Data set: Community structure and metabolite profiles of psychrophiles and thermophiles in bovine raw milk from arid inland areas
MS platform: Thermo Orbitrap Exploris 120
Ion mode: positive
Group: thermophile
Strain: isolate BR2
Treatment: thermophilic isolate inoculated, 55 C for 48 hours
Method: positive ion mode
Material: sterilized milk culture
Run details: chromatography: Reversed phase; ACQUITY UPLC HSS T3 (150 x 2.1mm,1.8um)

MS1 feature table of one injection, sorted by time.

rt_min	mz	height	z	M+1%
5.19	428.337	5.2e4	-	-
5.19	186.222	2.5e5	1	13
5.19	542.676	9.2e4	-	-
5.19	360.233	5.4e4	-	-
5.20	119.014	2.1e5	-	-
5.20	224.092	2.0e5	-	-
5.20	300.218	7.6e4	-	-
5.20	294.216	5.1e4	-	-
5.20	847.902	4.7e4	-	-
5.20	163.112	1.6e5	-	-
5.20	354.226	7.5e4	-	-
5.20	715.512	6.3e4	-	-
5.20	100.513	5.5e4	-	-
5.21	847.501	8.1e4	-	-
5.21	295.228	7.3e4	-	-
5.21	353.231	5.1e4	-	-
5.21	288.256	2.5e5	1	13
5.21	149.956	8.6e4	-	-
5.21	334.731	8.6e4	-	-
5.21	473.319	6.7e4	-	-
5.21	303.884	6.2e4	-	-
5.21	362.260	5.4e4	-	-
5.21	352.125	5.4e4	-	-
5.21	283.176	5.4e4	-	-
5.22	267.785	1.0e5	-	-
5.22	289.315	9.1e4	-	-
5.22	122.097	5.8e4	-	-
5.22	384.348	9.7e4	-	-
5.22	209.154	6.9e4	-	-
5.22	537.167	6.3e4	-	-
5.22	847.300	5.7e4	-	-
5.22	108.023	5.5e4	-	-
5.22	390.359	5.1e4	-	-
5.22	393.241	4.6e4	-	-
5.23	288.176	1.3e5	-	-
5.23	392.338	7.9e4	-	-
5.23	261.560	6.5e4	3	67
5.23	607.984	5.7e4	-	-
5.23	258.980	4.8e4	-	-
5.23	254.249	8.0e4	-	-
5.23	121.966	7.6e4	-	-
5.23	695.465	7.1e4	-	-
5.23	200.202	6.3e4	-	-
5.23	235.133	9.2e4	-	-
5.23	307.098	7.2e4	-	-
5.23	291.158	4.9e4	-	-
5.24	313.091	1.8e5	-	-
5.24	391.836	1.1e5	-	-
5.24	163.076	5.9e4	-	-
5.24	211.134	9.6e4	-	-
5.24	291.108	7.5e4	-	-
5.25	213.147	1.1e5	-	-
5.25	394.037	6.4e4	-	-
5.25	689.497	6.1e4	-	-
5.25	330.501	8.0e4	-	-
5.25	162.968	6.0e4	-	-
5.26	279.179	2.1e5	-	-
5.26	125.071	8.1e4	-	-
5.26	158.986	5.3e4	-	-
5.27	302.270	3.5e5	-	-
5.27	343.297	3.1e5	-	-
5.27	583.559	2.5e5	1	36
5.27	130.050	2.4e5	-	-
5.27	275.201	2.0e5	-	-
5.27	354.299	1.9e5	-	-
5.27	497.345	1.0e5	-	-
5.27	331.192	1.0e5	-	-
5.27	167.999	9.4e4	-	-
5.27	331.917	9.2e4	-	-
5.27	261.131	7.5e4	-	-
5.27	152.995	5.8e4	-	-
5.27	310.272	3.3e5	-	-
5.27	200.238	3.1e5	-	-
5.27	118.528	1.2e5	-	-
5.27	184.486	1.2e5	-	-
5.27	261.111	2.3e5	-	-
5.27	100.513	1.1e5	-	-
5.27	339.346	8.2e4	-	-
5.27	651.209	6.8e4	-	-
5.27	182.191	6.8e4	-	-
5.27	686.204	6.1e4	-	-
5.27	600.508	4.7e4	-	-
5.28	258.243	1.6e5	-	-
5.28	235.170	1.0e5	-	-
5.28	299.259	6.4e4	-	-
5.28	130.522	1.3e5	-	-
5.28	239.150	8.0e4	-	-
5.28	163.076	5.9e4	-	-
5.28	184.002	5.4e4	-	-
5.29	540.220	2.0e5	-	-
5.29	657.221	1.0e5	-	-
5.29	172.170	9.9e4	-	-
5.29	685.205	9.0e4	-	-
5.29	224.989	6.5e4	-	-
5.29	112.520	9.6e4	-	-
5.29	398.342	6.3e4	-	-
5.30	247.179	9.3e4	-	-
5.30	290.591	8.3e4	-	-
5.30	225.197	6.6e4	-	-
5.30	208.016	5.8e4	-	-
